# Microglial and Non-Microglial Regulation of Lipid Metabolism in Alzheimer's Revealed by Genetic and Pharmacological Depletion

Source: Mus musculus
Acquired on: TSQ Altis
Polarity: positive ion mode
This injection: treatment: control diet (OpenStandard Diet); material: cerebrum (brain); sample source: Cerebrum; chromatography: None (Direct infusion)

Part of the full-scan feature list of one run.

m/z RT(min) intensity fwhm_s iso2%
634.8 5.76 2.2e5 6 -
933.8 5.76 2.1e5 24 -
828.3 5.77 8.2e5 6 -
746.2 5.77 5.3e5 6 -
896.3 5.77 4.2e5 10 -
831.4 5.77 3.0e5 6 -
985.4 5.77 2.4e5 13 -
949.9 5.77 2.3e5 10 -
728.7 5.77 2.2e5 20 -
900.9 5.77 2.2e5 8 -
917.9 5.77 2.1e5 5 -
861.4 5.77 2.0e5 10 -
828.7 5.78 8.1e5 6 -
922.8 5.78 2.9e5 30 -
921.7 5.78 2.9e5 5 -
902.7 5.78 2.8e5 47 -
887.3 5.80 4.6e5 6 -
971.2 5.80 3.5e5 22 -
970.4 5.80 2.3e5 18 -
886.7 5.81 4.8e5 11 -
749.7 5.81 3.7e5 7 -
710.1 5.81 3.5e5 8 -
638.5 5.81 3.5e5 7 -
983.0 5.81 3.2e5 18 -
981.7 5.81 3.0e5 12 -
899.2 5.81 2.9e5 6 -
890.1 5.81 2.4e5 14 -
990.6 5.81 2.1e5 7 -
733.8 5.82 3.1e5 4 -
998.9 5.82 2.4e5 11 -
721.7 5.82 2.3e5 12 -
884.7 5.84 5.5e5 6 -
853.8 5.84 3.0e5 8 -
707.2 5.84 2.4e5 11 -
964.7 5.84 2.3e5 26 -
940.8 5.84 2.3e5 9 -
829.7 5.85 8.4e5 11 -
932.7 5.85 4.5e5 5 -
676.0 5.85 2.2e5 10 -
701.5 5.86 7.8e5 3 -
873.6 5.86 5.0e5 4 -
677.8 5.86 2.5e5 10 -
924.5 5.88 3.5e5 10 -
898.3 5.88 2.4e5 6 -
667.1 5.88 2.2e5 6 -
906.6 5.89 4.5e5 5 -
902.4 5.89 2.9e5 6 -
928.9 5.89 2.9e5 19 -
976.5 5.89 2.5e5 14 -
979.1 5.89 2.3e5 17 -
941.2 5.89 2.1e5 6 -
994.1 5.89 2.0e5 12 -
958.2 5.89 2.0e5 14 -
746.6 5.91 6.2e5 91 -
714.6 5.91 4.6e5 6 -
916.1 5.91 4.2e5 8 -
827.4 5.91 3.8e5 11 -
885.0 5.91 2.8e5 6 -
895.7 5.91 2.5e5 20 -
910.0 5.91 2.4e5 34 -
713.0 5.91 2.1e5 10 -
618.4 5.91 2.1e5 11 -
662.6 5.92 4.8e5 9 -
885.9 5.92 3.5e5 18 -
882.7 5.92 2.4e5 26 -
623.5 5.93 5.4e5 5 -
910.6 5.93 4.1e5 11 -
707.8 5.93 2.9e5 13 -
967.5 5.93 2.5e5 41 -
921.4 5.93 2.2e5 8 -
893.0 5.93 2.1e5 5 -
876.7 5.95 4.5e5 5 -
972.5 5.95 3.8e5 6 -
645.1 5.95 3.0e5 5 -
668.5 5.95 2.6e5 7 -
938.1 5.95 2.3e5 15 -
998.1 5.96 2.5e5 19 -
975.2 5.96 2.2e5 12 -
856.1 5.96 2.2e5 6 -
875.8 5.96 2.0e5 7 -
749.8 5.96 2.0e5 6 -
956.1 5.97 2.0e5 13 -
968.7 5.99 2.8e5 22 -
950.9 5.99 2.0e5 33 -
939.6 6.00 5.4e5 4 -
954.2 6.00 2.1e5 33 -
896.7 6.01 3.9e5 26 -
678.3 6.01 3.5e5 4 -
980.7 6.01 3.4e5 14 -
996.6 6.01 2.7e5 71 -
872.9 6.01 2.4e5 6 -
907.0 6.01 2.4e5 22 -
998.6 6.01 2.4e5 9 -
957.1 6.01 2.1e5 11 -
883.5 6.03 4.9e5 6 -
672.8 6.03 3.5e5 24 -
883.9 6.03 3.1e5 25 -
999.3 6.03 2.4e5 5 -
669.8 6.03 2.2e5 6 -
917.3 6.03 2.2e5 6 -
920.3 6.03 2.2e5 6 -
905.3 6.03 2.1e5 10 -
643.5 6.04 7.3e5 3 -
952.6 6.04 4.1e5 5 -
899.3 6.04 4.0e5 8 -
642.5 6.04 3.8e5 5 -
901.7 6.04 3.4e5 30 -
873.9 6.04 3.0e5 33 -
908.0 6.04 2.6e5 8 -
857.4 6.04 2.4e5 6 -
897.8 6.05 8.9e5 5 -
674.3 6.05 6.7e5 69 -
713.5 6.05 6.6e5 10 -
912.2 6.05 3.5e5 22 -
968.1 6.05 2.9e5 38 -
962.9 6.05 2.5e5 19 -
972.9 6.05 2.5e5 75 -
987.9 6.05 2.5e5 24 -
890.4 6.05 2.5e5 14 -
994.4 6.05 2.4e5 10 -
891.6 6.05 2.4e5 34 -
894.8 6.05 2.3e5 23 -
983.5 6.05 2.2e5 25 -
853.3 6.05 2.2e5 7 -
878.9 6.05 2.1e5 18 -
888.6 6.07 4.8e5 5 -
957.8 6.07 3.7e5 13 -
690.5 6.07 2.7e5 12 -
971.6 6.07 2.5e5 15 -
921.4 6.07 2.3e5 6 -
846.1 6.07 2.2e5 6 -
934.9 6.07 2.2e5 31 -
937.4 6.07 2.1e5 18 -
667.4 6.08 5.7e5 3 -
916.7 6.08 4.6e5 22 -
954.8 6.08 3.1e5 7 -
998.9 6.08 3.1e5 9 -
619.5 6.08 2.9e5 12 -
918.4 6.08 2.8e5 29 -
937.7 6.08 2.4e5 25 -
922.3 6.08 2.3e5 11 -
665.3 6.08 2.3e5 18 -
730.5 6.09 9.5e5 6 -
943.9 6.09 4.6e5 6 -
623.9 6.09 3.2e5 7 -
927.6 6.09 2.8e5 21 -
966.5 6.09 2.6e5 18 -
976.2 6.09 2.5e5 16 -
940.3 6.09 2.3e5 11 -
880.6 6.11 3.6e5 7 -
600.8 6.11 2.4e5 12 -
959.8 6.11 2.2e5 26 -
974.9 6.11 2.2e5 21 -
677.8 6.11 2.2e5 10 -
950.2 6.11 2.0e5 10 -
869.6 6.12 5.4e5 10 -
960.5 6.12 2.4e5 19 -
723.9 6.13 5.4e5 6 -
862.2 6.13 3.3e5 4 -
995.7 6.13 2.5e5 50 -
877.2 6.13 2.3e5 14 -
992.3 6.13 1.9e5 14 -
824.4 6.15 3.0e5 15 -
989.7 6.15 2.6e5 12 -
684.6 6.15 2.3e5 29 -
639.7 6.15 2.3e5 15 -
940.0 6.15 2.1e5 6 -
890.8 6.16 5.5e5 4 -
890.0 6.16 3.8e5 10 -
981.5 6.16 3.8e5 23 -
732.0 6.16 3.4e5 8 -
688.0 6.16 3.3e5 10 -
686.5 6.16 3.1e5 6 -
690.2 6.16 2.0e5 11 -
747.1 6.17 6.7e5 8 -
685.6 6.17 4.0e5 15 -
674.9 6.17 3.2e5 23 -
896.1 6.17 2.3e5 11 -
920.7 6.17 2.3e5 11 -
867.0 6.17 2.2e5 11 -
867.9 6.17 2.1e5 6 -
836.7 6.19 8.2e5 3 -
624.4 6.19 4.3e5 9 -
927.8 6.19 3.5e5 89 -
997.6 6.19 3.3e5 19 -
895.1 6.19 2.0e5 9 -
701.5 6.20 8.4e5 10 -
879.5 6.20 4.8e5 3 -
897.1 6.20 2.2e5 22 -
858.7 6.21 6.4e5 6 -
988.7 6.21 3.0e5 30 -
924.4 6.21 2.8e5 12 -
657.3 6.21 2.4e5 9 -
906.2 6.21 2.3e5 5 -
930.8 6.23 9.4e5 7 -
689.6 6.23 7.2e5 9 -
857.6 6.23 5.8e5 6 -
745.3 6.23 3.2e5 14 -
912.6 6.23 3.0e5 4 -
726.6 6.23 2.8e5 12 -
